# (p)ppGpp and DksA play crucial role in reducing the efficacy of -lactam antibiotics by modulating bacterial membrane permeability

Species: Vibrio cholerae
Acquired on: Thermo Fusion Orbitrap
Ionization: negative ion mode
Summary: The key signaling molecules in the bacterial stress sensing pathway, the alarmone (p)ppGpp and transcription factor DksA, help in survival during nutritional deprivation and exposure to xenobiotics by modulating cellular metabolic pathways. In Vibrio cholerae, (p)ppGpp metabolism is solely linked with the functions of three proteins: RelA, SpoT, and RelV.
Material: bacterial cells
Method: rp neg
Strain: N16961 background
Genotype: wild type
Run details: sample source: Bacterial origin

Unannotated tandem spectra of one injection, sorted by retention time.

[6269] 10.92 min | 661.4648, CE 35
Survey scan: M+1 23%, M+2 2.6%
(78.9588 37)
(140.0117 78)
(196.0377 52)
(199.1702 30)
(227.2015 999)
(228.2049 533)
(253.2172 911)
(254.2206 601)
(425.2505 23)
(451.2660 20)
(661.4643 471)

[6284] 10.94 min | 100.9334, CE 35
(54.4273 999)
(57.0957 863)
(71.6103 947)
(73.9872 965)
(75.0275 864)
(77.7920 935)
(91.0240 881)

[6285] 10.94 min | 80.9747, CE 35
(59.1838 942)
(62.1080 936)
(79.2893 999)

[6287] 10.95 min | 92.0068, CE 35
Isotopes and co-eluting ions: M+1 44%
(54.6833 940)
(56.7310 999)
(60.9635 919)
(67.4927 899)

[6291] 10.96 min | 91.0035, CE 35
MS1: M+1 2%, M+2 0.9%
(53.9690 862)
(56.9104 872)
(60.1878 999)
(61.1708 957)
(67.4458 790)
(72.5311 966)
(83.2322 937)

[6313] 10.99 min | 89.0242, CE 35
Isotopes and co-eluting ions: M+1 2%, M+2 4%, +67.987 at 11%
(60.2748 139)
(60.4822 145)
(68.2317 150)
(69.4502 140)
(77.7039 150)
(89.0241 999)

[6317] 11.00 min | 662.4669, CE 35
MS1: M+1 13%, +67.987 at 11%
(78.9587 65)
(140.0115 72)
(196.0378 51)
(227.2015 999)
(228.2049 552)
(229.2076 181)
(253.2171 865)
(254.2206 957)
(255.2221 310)
(425.2495 33)
(426.2538 20)
(662.4681 579)

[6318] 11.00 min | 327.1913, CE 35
(119.0497 22)
(171.9998 42)
(183.0120 213)
(184.0153 259)
(185.0078 999)
(185.0168 160)
(186.0160 53)
(199.0232 42)
(242.9861 52)

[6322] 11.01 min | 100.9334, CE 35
(60.8746 816)
(62.3703 761)
(63.9045 777)
(64.0717 859)
(68.6697 771)
(87.7183 999)
(94.9663 848)

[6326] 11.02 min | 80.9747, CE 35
(52.2343 922)
(53.5547 870)
(62.4891 953)
(66.6567 999)
(76.7799 881)

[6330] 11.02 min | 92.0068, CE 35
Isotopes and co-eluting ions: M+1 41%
(59.3289 796)
(62.3972 886)
(70.3060 999)
(77.7736 886)
(78.7977 889)

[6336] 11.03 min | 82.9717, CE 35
(51.9025 567)
(52.2439 607)
(66.9589 999)
